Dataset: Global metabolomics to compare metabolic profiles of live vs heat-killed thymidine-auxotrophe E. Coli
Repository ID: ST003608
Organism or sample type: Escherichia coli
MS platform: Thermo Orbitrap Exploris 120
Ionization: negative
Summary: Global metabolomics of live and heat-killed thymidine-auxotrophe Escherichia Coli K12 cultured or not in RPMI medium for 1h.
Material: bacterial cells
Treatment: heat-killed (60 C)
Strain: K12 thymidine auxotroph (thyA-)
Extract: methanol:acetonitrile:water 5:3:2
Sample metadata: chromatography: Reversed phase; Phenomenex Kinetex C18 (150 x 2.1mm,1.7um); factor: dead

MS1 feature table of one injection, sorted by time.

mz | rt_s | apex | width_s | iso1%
525.357 | 145 | 1.8e5 | 5 | -
445.265 | 145 | 1.3e5 | 2 | -
241.217 | 145 | 1.1e5 | 4 | -
586.531 | 145 | 9.7e4 | 2 | -
471.274 | 145 | 3.3e5 | 9 | -
705.517 | 145 | 1.8e5 | 3 | -
134.866 | 145 | 1.8e5 | 5 | -
110.811 | 145 | 1.5e5 | 11 | -
704.595 | 145 | 1.4e5 | 4 | -
97.328 | 145 | 3.1e5 | 2 | -
417.208 | 145 | 2.4e5 | 12 | -
679.455 | 145 | 1.9e5 | 2 | -
470.287 | 145 | 1.6e5 | 5 | -
661.376 | 145 | 1.5e5 | 4 | -
202.076 | 145 | 1.4e5 | 4 | -
118.016 | 145 | 1.2e5 | 2 | -
297.244 | 146 | 5.9e5 | 3 | 18
509.342 | 146 | 2.8e5 | 5 | -
727.632 | 146 | 2.1e5 | 11 | -
298.156 | 146 | 1.6e5 | 8 | -
702.539 | 146 | 1.5e5 | 11 | -
669.298 | 146 | 1.3e5 | 2 | -
624.217 | 146 | 1.2e5 | 5 | -
505.206 | 146 | 6.3e5 | 28 | -
389.296 | 146 | 3.6e5 | 3 | -
745.503 | 146 | 3.0e5 | 2 | -
333.220 | 146 | 2.6e5 | 2 | -
127.341 | 146 | 1.6e5 | 2 | -
737.626 | 146 | 1.3e5 | 8 | -
158.912 | 146 | 1.3e5 | 6 | -
185.075 | 146 | 1.2e5 | 2 | -
538.396 | 146 | 9.7e4 | 4 | -
753.648 | 146 | 3.3e5 | 11 | -
225.186 | 146 | 2.2e5 | 2 | -
749.634 | 147 | 1.8e5 | 11 | 63
724.621 | 147 | 1.7e5 | 2 | -
369.301 | 147 | 1.7e5 | 2 | -
343.181 | 147 | 1.5e5 | 4 | -
524.381 | 147 | 1.5e5 | 2 | -
72.993 | 147 | 1.4e5 | 4 | -
236.096 | 147 | 2.8e5 | 7 | -
94.981 | 147 | 1.8e5 | 4 | -
717.527 | 147 | 1.8e5 | 7 | -
103.040 | 147 | 1.4e5 | 3 | -
422.149 | 147 | 1.4e5 | 2 | -
377.086 | 147 | 1.3e5 | 3 | -
661.358 | 147 | 9.6e4 | 2 | -
681.544 | 147 | 5.3e5 | 5 | -
565.245 | 147 | 4.3e5 | 4 | -
519.240 | 147 | 1.9e5 | 14 | -
367.246 | 147 | 6.3e5 | 20 | -
504.211 | 147 | 4.0e5 | 8 | -
382.263 | 147 | 3.1e5 | 11 | -
625.213 | 147 | 1.7e5 | 6 | -
573.324 | 147 | 1.2e5 | 2 | -
668.316 | 147 | 1.1e5 | 6 | -
510.341 | 147 | 9.8e4 | 4 | -
756.530 | 148 | 4.8e5 | 9 | -
740.635 | 148 | 3.3e5 | 3 | -
789.528 | 148 | 2.9e5 | 1 | -
112.999 | 148 | 2.3e5 | 14 | -
121.029 | 148 | 1.8e5 | 9 | -
551.363 | 148 | 1.6e5 | 5 | -
393.312 | 148 | 1.4e5 | 4 | -
99.926 | 148 | 1.3e5 | 8 | -
657.456 | 148 | 1.2e5 | 2 | -
564.250 | 148 | 3.4e5 | 9 | -
482.334 | 148 | 2.3e5 | 4 | -
338.237 | 148 | 2.1e5 | 26 | -
127.341 | 148 | 1.7e5 | 3 | -
126.905 | 148 | 1.7e5 | 4 | -
389.273 | 148 | 1.5e5 | 5 | -
439.247 | 148 | 1.3e5 | 2 | -
460.257 | 148 | 1.2e5 | 2 | -
612.331 | 148 | 9.0e4 | 2 | -
665.317 | 148 | 4.3e5 | 6 | -
518.281 | 148 | 2.0e5 | 12 | -
525.357 | 148 | 1.9e5 | 19 | -
719.604 | 148 | 1.2e5 | 2 | -
92.928 | 148 | 4.8e5 | 9 | -
717.471 | 148 | 3.5e5 | 2 | -
501.230 | 148 | 1.9e5 | 10 | -
311.981 | 148 | 1.7e5 | 13 | -
721.611 | 148 | 1.6e5 | 7 | -
409.262 | 148 | 1.1e5 | 2 | -
500.253 | 148 | 1.0e5 | 2 | -
466.294 | 149 | 2.8e5 | 5 | -
743.487 | 149 | 2.0e5 | 1 | -
592.336 | 149 | 1.4e5 | 5 | -
110.811 | 149 | 1.3e5 | 4 | -
345.283 | 149 | 1.1e5 | 3 | -
551.158 | 149 | 2.2e5 | 11 | -
285.244 | 149 | 2.0e5 | 2 | -
248.582 | 149 | 1.7e5 | 5 | -
747.519 | 149 | 1.1e5 | 2 | -
886.566 | 149 | 1.0e5 | 2 | -
547.235 | 149 | 1.5e5 | 3 | -
353.200 | 149 | 1.0e5 | 2 | -
101.024 | 149 | 9.7e4 | 2 | -
135.945 | 149 | 5.6e5 | 12 | -
901.585 | 149 | 1.8e5 | 2 | -
91.816 | 149 | 1.4e5 | 1 | -
180.034 | 149 | 1.4e5 | 4 | -
491.191 | 150 | 7.0e5 | 21 | -
494.316 | 150 | 4.4e5 | 4 | -
763.513 | 150 | 3.3e5 | 3 | 64
213.186 | 150 | 3.2e5 | 2 | -
94.925 | 150 | 3.0e5 | 9 | -
251.096 | 150 | 2.5e5 | 4 | -
97.328 | 150 | 2.2e5 | 1 | -
592.235 | 150 | 2.2e5 | 2 | -
581.187 | 150 | 1.7e5 | 13 | -
378.294 | 150 | 1.3e5 | 2 | -
91.567 | 150 | 9.9e4 | 6 | -
154.869 | 150 | 9.4e4 | 2 | -
509.386 | 150 | 3.1e5 | 4 | -
293.180 | 150 | 2.2e5 | 6 | -
543.481 | 150 | 2.0e5 | 4 | -
160.911 | 150 | 1.7e5 | 3 | -
779.571 | 150 | 1.4e5 | 4 | -
613.559 | 150 | 1.3e5 | 2 | -
542.301 | 150 | 1.3e5 | 2 | -
738.519 | 150 | 9.3e4 | 2 | -
709.594 | 150 | 7.8e4 | 2 | -
497.093 | 150 | 5.4e5 | 2 | -
499.090 | 150 | 3.0e5 | 1 | -
900.582 | 150 | 2.9e5 | 3 | -
455.278 | 150 | 2.9e5 | 8 | -
239.060 | 150 | 1.7e5 | 2 | -
365.228 | 150 | 1.6e5 | 3 | -
707.587 | 150 | 1.4e5 | 4 | -
600.321 | 151 | 6.0e5 | 1 | 37
601.355 | 151 | 5.7e5 | 44 | -
389.296 | 151 | 4.8e5 | 3 | -
65.260 | 151 | 3.5e5 | 22 | -
365.243 | 151 | 3.2e5 | 3 | -
705.571 | 151 | 2.9e5 | 2 | -
363.231 | 151 | 2.8e5 | 2 | -
751.587 | 151 | 2.6e5 | 2 | -
703.595 | 151 | 2.5e5 | 8 | -
603.352 | 151 | 2.5e5 | 13 | -
575.175 | 151 | 2.4e5 | 2 | -
550.268 | 151 | 2.1e5 | 4 | -
389.287 | 151 | 1.8e5 | 3 | -
759.508 | 151 | 1.3e5 | 3 | -
309.174 | 151 | 1.3e5 | 8 | -
754.549 | 151 | 1.2e5 | 2 | -
489.265 | 151 | 1.1e5 | 2 | -
445.265 | 151 | 1.0e5 | 2 | -
422.150 | 151 | 9.9e4 | 4 | -
75.617 | 151 | 9.8e4 | 2 | -
459.255 | 151 | 4.5e5 | 33 | -
509.342 | 151 | 2.6e5 | 3 | -
751.641 | 151 | 2.4e5 | 14 | 50
710.597 | 151 | 1.8e5 | 8 | -
202.970 | 151 | 1.7e5 | 3 | -
395.239 | 151 | 1.5e5 | 3 | -
337.019 | 151 | 1.2e5 | 8 | -
178.067 | 151 | 1.4e5 | 4 | -
717.527 | 151 | 1.3e5 | 2 | -
77.053 | 151 | 6.4e5 | 2 | -
517.278 | 151 | 6.0e5 | 32 | -
339.231 | 151 | 3.3e5 | 12 | -
77.164 | 151 | 2.1e5 | 2 | -
313.165 | 151 | 2.1e5 | 2 | -
539.390 | 151 | 1.7e5 | 11 | -
394.333 | 151 | 1.3e5 | 2 | -
401.177 | 151 | 1.0e5 | 2 | -
281.249 | 151 | 9.2e4 | 3 | -
523.341 | 152 | 2.1e5 | 7 | -
419.133 | 152 | 1.6e5 | 3 | -
91.816 | 152 | 1.6e5 | 5 | -
136.026 | 152 | 1.4e5 | 15 | -
793.397 | 152 | 1.3e5 | 2 | -
517.261 | 152 | 6.6e5 | 19 | -
586.362 | 152 | 3.1e5 | 17 | -
777.445 | 152 | 2.0e5 | 4 | -
411.288 | 152 | 1.8e5 | 5 | -
72.993 | 152 | 1.8e5 | 5 | -
126.905 | 152 | 1.8e5 | 6 | -
65.014 | 152 | 1.6e5 | 5 | -
538.396 | 152 | 1.5e5 | 2 | -
537.383 | 152 | 4.7e5 | 12 | -
819.412 | 152 | 4.0e5 | 2 | 56
365.245 | 152 | 3.3e5 | 2 | -
179.873 | 152 | 2.4e5 | 2 | -
389.288 | 152 | 2.4e5 | 6 | -
127.341 | 152 | 1.8e5 | 5 | -
89.024 | 152 | 1.6e5 | 4 | -
118.016 | 152 | 1.3e5 | 7 | -
577.264 | 152 | 1.3e5 | 6 | -
625.212 | 152 | 1.2e5 | 10 | -
187.098 | 152 | 1.1e5 | 2 | -
83.025 | 152 | 4.3e5 | 2 | -
80.166 | 152 | 2.2e5 | 2 | -
567.356 | 152 | 1.7e5 | 2 | -
577.246 | 152 | 9.4e4 | 3 | -
402.143 | 153 | 2.2e5 | 4 | -
112.015 | 153 | 1.7e5 | 15 | -
493.188 | 153 | 3.4e5 | 9 | -
82.834 | 153 | 3.2e5 | 2 | -
82.945 | 153 | 1.3e5 | 2 | -
486.274 | 153 | 6.5e5 | 43 | -
132.954 | 153 | 1.5e5 | 1 | -
492.346 | 153 | 1.4e5 | 2 | -
509.337 | 154 | 4.4e5 | 13 | -
394.299 | 154 | 2.6e5 | 5 | -
128.035 | 154 | 1.6e5 | 9 | -
585.528 | 154 | 1.6e5 | 6 | -
91.567 | 154 | 8.6e4 | 3 | -
109.016 | 154 | 1.1e5 | 2 | -
631.365 | 154 | 1.1e5 | 4 | -
755.547 | 154 | 9.6e4 | 1 | -
78.168 | 154 | 7.5e4 | 2 | -
239.202 | 154 | 1.1e5 | 3 | -
135.945 | 154 | 4.8e5 | 9 | -
499.250 | 154 | 3.0e5 | 7 | -
706.584 | 154 | 2.8e5 | 13 | -
749.634 | 154 | 1.7e5 | 4 | -
566.247 | 154 | 1.5e5 | 7 | -
94.981 | 154 | 1.3e5 | 5 | -
162.866 | 154 | 1.1e5 | 8 | -
118.933 | 154 | 1.1e5 | 4 | -
481.331 | 155 | 7.3e5 | 76 | -
444.262 | 155 | 4.8e5 | 26 | 21
91.317 | 155 | 3.8e5 | 4 | -
409.291 | 155 | 3.5e5 | 14 | -
733.434 | 155 | 2.5e5 | 8 | -
87.009 | 155 | 1.8e5 | 10 | -
171.832 | 155 | 1.8e5 | 8 | -
727.632 | 155 | 1.7e5 | 8 | -
443.268 | 155 | 1.7e5 | 5 | -
417.208 | 155 | 1.5e5 | 4 | -
481.115 | 155 | 1.3e5 | 2 | -
595.256 | 155 | 9.0e4 | 3 | -
127.840 | 155 | 9.0e4 | 3 | -
469.293 | 155 | 2.1e5 | 5 | -
559.307 | 155 | 1.5e5 | 7 | -
473.270 | 155 | 1.3e5 | 2 | -
390.296 | 155 | 1.0e5 | 2 | -
419.133 | 155 | 7.8e4 | 1 | -
547.422 | 155 | 1.5e5 | 8 | -
388.299 | 155 | 1.4e5 | 2 | -
146.035 | 155 | 1.3e5 | 6 | -
511.334 | 155 | 1.3e5 | 2 | -
422.151 | 155 | 1.2e5 | 2 | -
693.545 | 155 | 9.4e4 | 2 | -
456.281 | 155 | 7.9e4 | 3 | -
155.866 | 155 | 4.1e5 | 14 | -
516.284 | 155 | 3.7e5 | 17 | -
460.258 | 155 | 1.7e5 | 2 | -
241.217 | 155 | 1.5e5 | 2 | -
439.247 | 155 | 1.2e5 | 2 | -
481.313 | 155 | 1.1e5 | 4 | -
818.488 | 156 | 4.0e5 | 2 | 50
91.317 | 156 | 3.9e5 | 2 | -
708.591 | 156 | 2.9e5 | 5 | -
420.152 | 156 | 2.8e5 | 7 | -
724.623 | 156 | 1.4e5 | 2 | -
494.316 | 156 | 1.3e5 | 8 | -
484.331 | 156 | 1.2e5 | 2 | -
526.203 | 156 | 1.1e5 | 2 | -
529.297 | 156 | 1.0e5 | 2 | -
739.515 | 156 | 9.6e4 | 2 | -
160.038 | 156 | 2.3e5 | 4 | -
591.343 | 156 | 2.0e5 | 5 | -
550.269 | 156 | 1.3e5 | 5 | -
735.619 | 156 | 1.2e5 | 5 | -
91.816 | 156 | 1.2e5 | 2 | -
341.044 | 156 | 1.5e5 | 3 | -
587.322 | 156 | 1.4e5 | 1 | -
180.034 | 156 | 1.2e5 | 7 | -
389.331 | 156 | 1.1e5 | 3 | -
115.004 | 156 | 9.3e4 | 4 | -
65.372 | 156 | 6.9e4 | 6 | -
564.344 | 157 | 3.6e5 | 3 | -
97.328 | 157 | 1.6e5 | 3 | -
701.539 | 157 | 1.3e5 | 6 | -
503.227 | 157 | 1.1e5 | 2 | -
351.231 | 157 | 1.5e5 | 5 | -
705.518 | 157 | 1.1e5 | 7 | -
375.302 | 157 | 1.1e5 | 2 | -
291.067 | 157 | 9.0e4 | 5 | -
624.217 | 157 | 8.4e4 | 4 | -
91.816 | 157 | 1.5e5 | 2 | -
510.341 | 157 | 9.0e4 | 2 | -
541.341 | 157 | 1.1e5 | 3 | -
666.318 | 158 | 1.7e5 | 9 | -
587.323 | 158 | 1.1e5 | 6 | -
734.615 | 158 | 1.8e5 | 6 | -
582.403 | 158 | 1.4e5 | 3 | -
473.270 | 158 | 1.3e5 | 3 | -
714.428 | 158 | 1.2e5 | 4 | -
779.571 | 158 | 1.1e5 | 3 | -
542.301 | 158 | 1.0e5 | 2 | -
368.249 | 158 | 1.0e5 | 4 | -
323.190 | 158 | 2.3e5 | 2 | -
635.475 | 158 | 2.3e5 | 2 | -
443.226 | 158 | 1.7e5 | 1 | -
156.945 | 158 | 1.4e5 | 4 | -
261.985 | 158 | 1.3e5 | 9 | -
457.275 | 158 | 1.3e5 | 20 | -
127.341 | 158 | 1.8e5 | 3 | -
538.396 | 158 | 1.8e5 | 8 | -
547.235 | 158 | 1.7e5 | 17 | -
171.832 | 158 | 1.6e5 | 5 | -
519.240 | 158 | 1.5e5 | 8 | -
693.572 | 158 | 1.4e5 | 6 | -
160.911 | 158 | 1.4e5 | 12 | -
422.151 | 158 | 1.3e5 | 2 | -
343.177 | 158 | 1.1e5 | 2 | -
715.423 | 158 | 1.1e5 | 3 | -
754.651 | 158 | 8.0e4 | 4 | -
187.098 | 158 | 7.6e4 | 2 | -
395.293 | 159 | 4.4e5 | 39 | -
389.296 | 159 | 2.1e5 | 4 | -
97.328 | 159 | 1.5e5 | 4 | -
309.174 | 159 | 1.3e5 | 8 | -
721.611 | 159 | 1.1e5 | 1 | -
551.363 | 159 | 1.1e5 | 4 | -
749.635 | 159 | 1.8e5 | 2 | -
701.147 | 159 | 1.6e5 | 2 | -
507.203 | 159 | 1.2e5 | 7 | -
704.595 | 159 | 8.6e4 | 2 | -
707.487 | 159 | 5.6e5 | 2 | 53
94.925 | 159 | 4.6e5 | 7 | -
94.981 | 159 | 1.7e5 | 5 | -
167.837 | 159 | 3.8e5 | 40 | -
575.249 | 159 | 2.1e5 | 4 | -
755.654 | 159 | 1.7e5 | 8 | -
365.288 | 159 | 1.7e5 | 2 | -
275.050 | 159 | 1.2e5 | 5 | -
755.546 | 159 | 1.1e5 | 4 | -
288.073 | 159 | 1.1e5 | 14 | -
315.254 | 159 | 9.6e4 | 2 | -
797.556 | 159 | 8.4e4 | 2 | -
509.336 | 160 | 4.4e5 | 67 | -
377.246 | 160 | 1.9e5 | 2 | -
89.024 | 160 | 1.8e5 | 6 | -
435.164 | 160 | 1.4e5 | 3 | -
484.331 | 160 | 1.3e5 | 4 | -
268.059 | 160 | 1.1e5 | 3 | -
750.637 | 160 | 1.0e5 | 4 | -
78.168 | 160 | 7.5e4 | 2 | -
705.581 | 160 | 2.4e5 | 8 | -
299.259 | 160 | 1.9e5 | 3 | -
693.544 | 160 | 1.6e5 | 2 | -
761.470 | 160 | 1.1e5 | 4 | -
661.490 | 160 | 4.9e5 | 2 | 38
365.244 | 160 | 2.5e5 | 3 | -
895.798 | 160 | 1.9e5 | 2 | 48
363.249 | 160 | 1.3e5 | 4 | -
721.611 | 160 | 1.2e5 | 3 | -
202.076 | 160 | 1.1e5 | 2 | -
110.811 | 160 | 1.1e5 | 11 | -
791.403 | 160 | 1.1e5 | 7 | -
756.551 | 160 | 1.1e5 | 11 | -
365.278 | 161 | 6.7e5 | 10 | -
727.610 | 161 | 5.0e5 | 2 | 42
289.194 | 161 | 4.2e5 | 2 | -
91.317 | 161 | 3.9e5 | 4 | -
291.191 | 161 | 1.6e5 | 2 | -
493.303 | 161 | 1.5e5 | 2 | -
129.056 | 161 | 1.0e5 | 2 | -
423.145 | 161 | 9.5e4 | 1 | -
370.262 | 161 | 4.7e5 | 49 | -
83.025 | 161 | 4.7e5 | 1 | -
335.236 | 161 | 1.5e5 | 4 | -
116.972 | 161 | 1.3e5 | 5 | -
752.644 | 161 | 1.4e5 | 11 | -
411.233 | 161 | 9.6e4 | 3 | -
380.248 | 161 | 9.3e4 | 3 | -
80.002 | 161 | 2.0e5 | 12 | -
745.452 | 161 | 8.4e4 | 2 | -
94.925 | 162 | 4.6e5 | 4 | -
545.238 | 162 | 3.1e5 | 38 | -
127.341 | 162 | 2.0e5 | 4 | -
657.458 | 162 | 1.8e5 | 6 | -
667.314 | 162 | 1.7e5 | 6 | -
65.482 | 162 | 1.6e5 | 29 | -
365.294 | 162 | 1.3e5 | 7 | -
724.623 | 162 | 1.3e5 | 4 | -
740.516 | 162 | 9.1e4 | 3 | -
745.503 | 162 | 6.3e5 | 2 | 56
728.523 | 162 | 4.2e5 | 7 | 50
135.945 | 162 | 3.4e5 | 31 | -
78.057 | 162 | 2.3e5 | 16 | -
511.338 | 162 | 2.1e5 | 2 | -
341.044 | 162 | 1.6e5 | 12 | -
735.619 | 162 | 1.4e5 | 1 | -
99.926 | 162 | 1.2e5 | 4 | -
365.229 | 162 | 1.2e5 | 3 | -
460.258 | 162 | 1.1e5 | 4 | -
391.289 | 162 | 9.4e4 | 3 | -
707.586 | 162 | 8.9e4 | 3 | -
138.020 | 162 | 7.8e4 | 3 | -
456.282 | 162 | 7.4e4 | 4 | -
248.973 | 162 | 2.9e5 | 6 | -
134.866 | 162 | 1.4e5 | 8 | -
145.027 | 162 | 1.1e5 | 5 | -
